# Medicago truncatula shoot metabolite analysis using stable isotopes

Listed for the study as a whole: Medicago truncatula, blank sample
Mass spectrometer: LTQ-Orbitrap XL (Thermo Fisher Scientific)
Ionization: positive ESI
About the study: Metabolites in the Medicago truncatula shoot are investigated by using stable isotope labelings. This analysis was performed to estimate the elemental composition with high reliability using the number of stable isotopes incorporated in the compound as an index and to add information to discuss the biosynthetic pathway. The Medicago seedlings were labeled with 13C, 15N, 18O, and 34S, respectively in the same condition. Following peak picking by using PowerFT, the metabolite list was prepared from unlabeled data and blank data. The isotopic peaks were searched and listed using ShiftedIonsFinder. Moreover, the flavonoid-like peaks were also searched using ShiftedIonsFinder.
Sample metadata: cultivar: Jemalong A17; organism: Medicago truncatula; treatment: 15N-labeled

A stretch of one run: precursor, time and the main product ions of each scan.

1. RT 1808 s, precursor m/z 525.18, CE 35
401.09, 78;
402.16, 10;
403.18, 11;
481.46, 7;
492.38, 15;
493.29, 100;
506.15, 12;
507.30, 9

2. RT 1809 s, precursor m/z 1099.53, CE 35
435.39, 17;
453.42, 18;
578.98, 9;
579.58, 6;
597.15, 71;
611.39, 11;
615.16, 43;
754.78, 16;
755.39, 100;
761.00, 23;
772.31, 15;
773.01, 57;
790.41, 9;
791.17, 18;
919.30, 5;
937.17, 16;
952.34, 14;
953.04, 65

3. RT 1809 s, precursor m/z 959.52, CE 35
405.19, 45;
541.44, 60;
585.71, 47;
633.35, 57;
649.30, 53;
672.29, 58;
729.28, 54;
775.06, 40;
782.98, 43;
797.22, 70;
804.64, 34;
839.47, 63;
845.49, 31;
873.15, 61;
923.31, 61;
926.81, 47;
931.31, 48;
941.36, 100

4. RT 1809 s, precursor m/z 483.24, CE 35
217.23, 15;
235.18, 25;
329.55, 10;
343.17, 23;
344.25, 10;
359.19, 16;
390.85, 17;
409.32, 15;
421.94, 12;
436.80, 13;
439.37, 33;
447.10, 20;
448.04, 10;
450.92, 12;
451.60, 12;
464.52, 12;
465.21, 100;
474.17, 10

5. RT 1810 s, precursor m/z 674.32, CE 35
249.04, 4;
405.12, 100;
423.18, 40;
427.09, 10;
445.19, 22;
462.34, 8;
462.95, 42;
481.11, 92;
491.25, 8;
548.99, 5;
581.19, 11;
586.21, 4;
638.97, 14

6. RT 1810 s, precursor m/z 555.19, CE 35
431.26, 13;
432.13, 12;
491.23, 16;
522.34, 20;
523.13, 100

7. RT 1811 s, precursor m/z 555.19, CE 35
431.21, 17;
432.12, 14;
491.22, 16;
522.45, 28;
523.13, 100

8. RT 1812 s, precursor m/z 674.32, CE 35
405.15, 100;
423.12, 36;
427.05, 9;
445.04, 23;
462.87, 55;
481.02, 89;
491.21, 7;
549.04, 6;
581.13, 11;
639.05, 15

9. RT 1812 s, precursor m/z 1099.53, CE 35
417.21, 36;
463.98, 35;
596.90, 98;
689.41, 44;
757.38, 36;
778.29, 42;
791.26, 45;
817.09, 37;
890.56, 46;
894.38, 38;
930.98, 66;
952.30, 40;
952.96, 36;
967.27, 71;
969.39, 40;
1055.48, 100;
1080.42, 42;
1081.48, 75

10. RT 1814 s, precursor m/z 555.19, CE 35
431.14, 16;
432.16, 14;
491.24, 17;
522.50, 34;
523.18, 100

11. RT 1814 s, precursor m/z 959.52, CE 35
432.23, 20;
439.16, 46;
458.05, 93;
615.79, 99;
616.40, 35;
620.74, 21;
633.63, 29;
634.32, 47;
655.61, 21;
698.02, 24;
784.04, 31;
813.41, 71;
814.13, 100;
852.14, 54;
873.64, 22;
923.77, 34;
941.70, 58;
944.55, 29

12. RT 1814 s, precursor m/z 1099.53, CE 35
434.15, 32;
533.03, 45;
579.48, 53;
596.84, 47;
630.45, 33;
672.21, 31;
745.31, 31;
937.05, 34;
943.48, 31;
953.48, 40;
967.34, 100;
970.35, 35;
997.71, 49;
1005.62, 61;
1011.15, 54;
1022.03, 40;
1069.42, 31;
1099.15, 33

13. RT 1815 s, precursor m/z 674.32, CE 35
233.24, 4;
405.12, 100;
419.13, 5;
423.18, 36;
427.04, 10;
445.08, 22;
462.88, 54;
481.04, 93;
491.23, 6;
549.00, 7;
581.24, 8;
586.22, 4;
639.19, 15;
656.57, 5

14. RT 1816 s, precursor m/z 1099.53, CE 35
333.34, 31;
648.26, 47;
673.18, 32;
681.99, 51;
693.29, 57;
755.47, 32;
857.26, 50;
874.49, 32;
931.44, 33;
934.28, 55;
937.55, 40;
967.43, 74;
968.25, 37;
1036.37, 46;
1067.28, 37;
1069.46, 78;
1080.97, 100;
1081.66, 36

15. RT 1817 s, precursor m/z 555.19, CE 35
431.18, 17;
432.15, 15;
491.21, 18;
522.47, 24;
523.14, 100

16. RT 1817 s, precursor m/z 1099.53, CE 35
551.75, 59;
563.14, 70;
566.51, 61;
615.86, 46;
689.89, 34;
767.51, 100;
772.84, 62;
818.15, 51;
836.53, 44;
924.19, 42;
949.36, 34;
950.92, 78;
954.55, 73;
982.01, 48;
1004.88, 47;
1041.53, 39;
1062.46, 58;
1099.56, 35

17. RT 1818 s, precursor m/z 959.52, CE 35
457.25, 15;
458.32, 11;
615.32, 41;
616.28, 21;
621.32, 9;
621.97, 8;
633.09, 39;
633.98, 9;
655.54, 19;
784.31, 7;
796.95, 8;
813.13, 100;
814.11, 14;
897.54, 8;
899.58, 23;
901.49, 7;
941.26, 12;
942.07, 10

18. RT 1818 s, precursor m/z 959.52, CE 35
597.61, 5;
635.10, 8;
637.68, 5;
655.46, 91;
656.43, 14;
797.58, 5;
816.60, 4;
817.40, 9;
859.49, 31;
899.52, 100;
900.62, 41;
901.41, 24;
902.59, 14;
903.51, 7;
917.58, 12;
943.49, 36

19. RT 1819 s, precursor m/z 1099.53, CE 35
515.16, 59;
560.52, 44;
776.24, 40;
809.43, 51;
833.48, 33;
851.20, 49;
889.47, 29;
901.80, 42;
936.42, 100;
944.38, 39;
952.58, 74;
953.56, 47;
979.08, 28;
1009.57, 30;
1013.66, 32;
1014.28, 60;
1055.29, 89;
1081.64, 58

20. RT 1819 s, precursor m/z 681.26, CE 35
556.38, 26;
557.22, 100;
558.20, 6;
648.22, 11;
649.16, 22

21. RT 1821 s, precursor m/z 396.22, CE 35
126.93, 15;
230.97, 66;
248.42, 5;
249.09, 19;
343.13, 79;
360.29, 20;
360.93, 100

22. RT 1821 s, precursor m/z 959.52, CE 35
637.39, 8;
655.42, 100;
656.48, 15;
697.39, 7;
817.54, 9;
841.60, 5;
859.54, 16;
899.54, 98;
900.60, 21;
901.50, 22;
902.62, 7;
903.57, 12;
943.56, 9

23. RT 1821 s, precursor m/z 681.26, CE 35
319.25, 5;
556.48, 25;
557.28, 100;
558.25, 6;
648.30, 11;
649.12, 23

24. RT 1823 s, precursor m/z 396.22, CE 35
127.01, 14;
231.02, 62;
249.13, 18;
342.95, 67;
360.85, 100

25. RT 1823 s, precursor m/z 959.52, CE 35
637.41, 7;
655.59, 88;
697.48, 6;
729.20, 4;
817.57, 8;
841.54, 5;
859.63, 15;
899.58, 100;
901.46, 17;
903.49, 16;
915.70, 6;
925.29, 5;
943.55, 11

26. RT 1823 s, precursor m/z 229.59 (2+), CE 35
209.17, 100;
217.68, 25

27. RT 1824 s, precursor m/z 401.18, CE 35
315.29, 6;
357.29, 100

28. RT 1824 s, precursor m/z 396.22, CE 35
126.99, 9;
231.04, 58;
247.06, 14;
248.33, 5;
249.02, 21;
343.01, 66;
344.16, 6;
360.29, 17;
360.94, 100;
362.05, 7;
377.23, 5

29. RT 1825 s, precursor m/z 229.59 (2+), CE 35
209.11, 100;
217.03, 5;
217.73, 22

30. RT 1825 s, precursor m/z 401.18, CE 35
315.31, 7;
357.28, 100

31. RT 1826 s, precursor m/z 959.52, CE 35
597.51, 5;
637.53, 14;
655.45, 100;
697.65, 12;
814.18, 4;
817.42, 8;
859.53, 20;
899.60, 76;
901.55, 34;
903.66, 5;
943.41, 17

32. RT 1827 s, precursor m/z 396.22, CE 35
127.09, 10;
231.01, 62;
232.09, 4;
247.09, 31;
248.90, 23;
342.41, 9;
343.08, 52;
344.10, 5;
360.26, 9;
360.96, 100;
362.11, 6;
377.24, 7;
378.34, 4;
379.26, 7

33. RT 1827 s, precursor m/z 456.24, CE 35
230.98, 37;
248.46, 8;
249.17, 30;
289.23, 20;
290.07, 21;
295.15, 5;
313.13, 15;
331.19, 14;
348.18, 11;
348.89, 100;
368.00, 5;
437.36, 5;
438.44, 7

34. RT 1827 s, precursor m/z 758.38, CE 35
511.23, 8;
528.58, 4;
529.22, 17;
546.64, 15;
547.25, 40;
565.15, 24;
671.57, 6;
713.42, 100;
714.57, 34;
722.83, 11;
739.91, 10;
740.80, 23

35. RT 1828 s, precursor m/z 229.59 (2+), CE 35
148.13, 5;
209.12, 100;
211.15, 11;
217.03, 7;
217.78, 21;
229.44, 4

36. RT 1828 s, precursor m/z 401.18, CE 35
315.27, 8;
355.08, 5;
357.33, 100;
383.23, 5

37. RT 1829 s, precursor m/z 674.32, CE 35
405.14, 6;
419.26, 12;
445.14, 16;
463.05, 100;
481.03, 68;
549.08, 6;
597.29, 6;
639.14, 17;
640.33, 16;
641.21, 30;
642.23, 13;
643.19, 5

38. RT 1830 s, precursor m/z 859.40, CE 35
593.51, 4;
611.35, 16;
773.46, 8;
815.48, 100

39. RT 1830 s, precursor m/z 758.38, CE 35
317.14, 5;
402.30, 5;
449.26, 5;
511.15, 10;
529.13, 38;
546.64, 18;
547.30, 59;
564.76, 22;
565.43, 6;
632.74, 7;
634.18, 5;
672.53, 5;
713.44, 100;
714.51, 46;
722.79, 23;
739.44, 12;
740.55, 51;
745.74, 10

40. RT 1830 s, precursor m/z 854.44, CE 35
275.30, 6;
395.28, 4;
455.54, 5;
487.17, 19;
501.31, 53;
515.17, 49;
571.13, 100;
589.23, 35;
768.30, 4

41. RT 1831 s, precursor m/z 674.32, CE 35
405.21, 8;
419.26, 12;
427.10, 5;
445.23, 15;
463.08, 100;
480.39, 5;
481.05, 70;
549.15, 6;
575.40, 5;
597.30, 4;
639.00, 18;
640.31, 17;
641.24, 24;
642.23, 10;
643.21, 6

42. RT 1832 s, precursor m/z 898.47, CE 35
279.09, 5;
323.11, 4;
531.12, 22;
545.19, 49;
558.67, 8;
559.30, 54;
615.14, 100;
853.24, 4

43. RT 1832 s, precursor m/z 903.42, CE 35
637.49, 5;
655.53, 12;
817.59, 7;
859.56, 100

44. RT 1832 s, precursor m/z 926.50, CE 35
279.23, 6;
293.20, 5;
306.93, 6;
323.16, 5;
337.13, 6;
499.32, 15;
513.08, 7;
531.16, 21;
545.32, 85;
559.11, 100;
613.48, 5;
615.16, 85;
839.49, 15;
840.53, 19;
881.50, 66;
882.50, 50;
907.43, 5;
908.43, 5

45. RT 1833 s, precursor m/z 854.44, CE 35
275.28, 17;
279.31, 5;
289.33, 4;
319.13, 8;
395.20, 4;
439.42, 9;
487.19, 11;
501.21, 29;
515.21, 22;
571.18, 68;
588.60, 8;
589.30, 100;
768.36, 5

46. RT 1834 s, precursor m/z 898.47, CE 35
323.06, 4;
531.16, 16;
532.19, 4;
545.22, 41;
546.22, 8;
559.12, 50;
560.20, 10;
615.18, 100;
616.27, 15;
633.30, 12;
853.33, 5;
854.32, 4

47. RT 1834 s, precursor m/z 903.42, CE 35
655.56, 12;
817.50, 6;
859.49, 100

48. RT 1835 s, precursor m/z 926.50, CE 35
275.30, 8;
323.07, 14;
367.05, 5;
499.31, 8;
531.11, 16;
544.66, 5;
545.39, 56;
558.66, 14;
559.30, 75;
615.23, 100;
633.15, 20;
759.18, 5;
839.50, 16;
840.44, 16;
881.46, 69;
882.43, 55;
907.67, 7;
908.44, 6

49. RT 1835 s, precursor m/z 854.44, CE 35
275.25, 9;
319.11, 6;
439.26, 4;
501.35, 12;
515.18, 4;
571.35, 32;
589.23, 100;
768.25, 4

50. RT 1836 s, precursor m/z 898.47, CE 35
275.35, 10;
319.28, 7;
323.12, 7;
505.14, 4;
513.21, 5;
531.30, 13;
545.23, 41;
559.18, 44;
614.57, 8;
615.23, 73;
633.20, 100;
854.42, 5

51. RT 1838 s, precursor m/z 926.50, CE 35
275.29, 18;
279.24, 8;
289.31, 9;
303.41, 7;
319.30, 9;
395.33, 8;
439.22, 9;
483.38, 7;
505.11, 11;
531.35, 8;
545.21, 47;
559.29, 26;
615.26, 62;
633.22, 100;
839.47, 20;
840.46, 22;
881.47, 88;
882.45, 74

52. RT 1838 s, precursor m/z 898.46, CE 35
275.26, 11;
319.12, 5;
505.17, 4;
531.19, 5;
545.21, 18;
559.28, 7;
615.19, 37;
616.27, 5;
633.23, 100;
634.28, 18

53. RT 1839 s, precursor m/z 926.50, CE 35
275.23, 19;
289.30, 5;
319.19, 15;
323.18, 8;
439.38, 7;
505.15, 8;
531.28, 10;
545.23, 34;
559.17, 12;
615.20, 32;
632.72, 15;
633.33, 100;
741.51, 6;
839.48, 9;
840.47, 22;
881.48, 81;
882.44, 73;
908.37, 6

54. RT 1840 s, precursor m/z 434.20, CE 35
151.17, 8;
169.05, 7;
231.09, 9;
249.08, 11;
277.25, 10;
353.32, 11;
363.11, 4;
371.10, 18;
381.07, 29;
399.09, 100;
416.65, 12

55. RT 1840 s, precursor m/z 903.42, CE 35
817.46, 5;
859.49, 100

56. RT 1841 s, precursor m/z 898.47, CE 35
275.19, 10;
319.29, 4;
439.29, 5;
545.25, 16;
559.21, 5;
615.11, 26;
616.18, 4;
633.17, 100;
634.18, 20

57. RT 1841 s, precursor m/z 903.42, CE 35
817.48, 6;
859.45, 100

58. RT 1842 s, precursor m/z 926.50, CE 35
275.26, 18;
319.22, 7;
337.07, 5;
381.44, 7;
395.35, 6;
439.34, 8;
483.29, 7;
505.19, 6;
545.22, 28;
558.93, 6;
615.08, 26;
633.21, 100;
839.58, 13;
840.57, 18;
881.51, 49;
882.58, 82;
890.44, 4

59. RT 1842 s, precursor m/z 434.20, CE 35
151.17, 9;
169.08, 9;
231.08, 8;
249.05, 7;
277.23, 17;
352.62, 6;
353.38, 19;
363.27, 6;
370.25, 5;
371.23, 30;
381.17, 33;
389.13, 13;
399.09, 100;
415.45, 5;
416.34, 11;
417.31, 5

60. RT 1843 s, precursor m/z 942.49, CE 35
275.38, 6;
319.12, 4;
549.11, 7;
575.16, 5;
589.22, 23;
603.14, 9;
659.17, 40;
677.29, 100;
856.54, 5;
898.42, 11

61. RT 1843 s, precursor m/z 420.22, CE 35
137.11, 83;
154.03, 14;
230.91, 24;
248.55, 24;
249.18, 54;
284.12, 88;
337.26, 20;
338.44, 8;
339.26, 13;
355.23, 31;
356.14, 23;
357.20, 100;
373.10, 7;
374.09, 8;
375.18, 13;
401.13, 19;
402.13, 10;
403.20, 10

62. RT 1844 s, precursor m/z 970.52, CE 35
275.27, 7;
289.32, 6;
319.07, 9;
367.32, 4;
395.16, 7;
407.27, 4;
439.43, 4;
527.35, 7;
549.31, 9;
589.17, 30;
603.21, 11;
659.25, 29;
677.30, 100;
785.43, 7;
884.50, 25;
926.48, 92;
952.44, 11

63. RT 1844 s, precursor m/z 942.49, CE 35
275.42, 9;
323.21, 6;
365.34, 6;
439.42, 5;
549.12, 5;
575.35, 5;
589.23, 16;
603.29, 7;
659.17, 31;
677.19, 100;
785.53, 5;
898.52, 7

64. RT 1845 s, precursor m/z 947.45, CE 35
861.56, 5;
903.52, 100

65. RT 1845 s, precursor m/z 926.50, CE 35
275.17, 10;
323.14, 7;
395.17, 9;
425.16, 6;
439.35, 8;
482.94, 7;
505.03, 6;
545.31, 28;
557.26, 10;
559.06, 11;
615.26, 31;
633.17, 100;
807.40, 11;
840.40, 22;
879.54, 7;
880.38, 7;
882.55, 81;
908.60, 11

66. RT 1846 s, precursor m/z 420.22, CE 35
126.93, 6;
137.14, 57;
154.03, 9;
230.97, 21;
248.93, 54;
284.14, 73;
337.40, 11;
338.40, 8;
339.37, 12;
355.08, 24;
356.18, 25;
357.22, 100;
367.26, 7;
374.19, 7;
375.16, 10;
401.33, 16;
402.23, 11;
403.25, 7

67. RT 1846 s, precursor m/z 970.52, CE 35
275.29, 10;
323.03, 6;
365.32, 6;
425.50, 7;
439.17, 7;
526.96, 5;
543.06, 10;
549.29, 16;
557.07, 6;
589.08, 31;
601.33, 7;
603.22, 10;
659.23, 44;
677.24, 100;
785.47, 6;
884.41, 31;
926.48, 93;
952.41, 18

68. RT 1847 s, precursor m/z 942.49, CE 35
275.30, 8;
319.14, 5;
321.29, 4;
323.20, 5;
365.13, 5;
367.02, 4;
469.38, 4;
549.15, 5;
589.40, 13;
601.32, 16;
603.20, 6;
659.20, 36;
677.33, 100;
856.45, 7;
898.54, 9;
924.89, 7

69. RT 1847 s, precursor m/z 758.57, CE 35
713.25, 5;
714.46, 100;
715.56, 10;
740.16, 7;
741.18, 5

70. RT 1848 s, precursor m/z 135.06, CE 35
87.97, 9;
88.95, 100;
107.12, 9;
116.94, 13

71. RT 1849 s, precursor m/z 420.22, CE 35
127.04, 5;
137.11, 38;
231.14, 12;
248.47, 8;
249.16, 35;
284.18, 42;
319.17, 5;
338.77, 6;
339.46, 14;
356.32, 12;
357.31, 100;
375.11, 7;
401.62, 6;
402.35, 7;
411.28, 5

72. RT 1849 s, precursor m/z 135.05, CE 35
88.08, 13;
88.98, 100;
106.99, 9;
116.95, 14

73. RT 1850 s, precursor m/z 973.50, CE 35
450.90, 37;
611.55, 65;
629.47, 44;
707.86, 65;
711.15, 43;
732.56, 63;
745.90, 70;
749.30, 63;
793.20, 43;
810.59, 48;
836.44, 37;
859.46, 39;
923.36, 47;
928.71, 33;
938.31, 50;
941.07, 55;
955.28, 34;
957.23, 100

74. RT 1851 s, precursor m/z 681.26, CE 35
556.16, 34;
557.27, 100;
558.28, 5;
647.38, 9;
648.31, 52;
649.18, 62
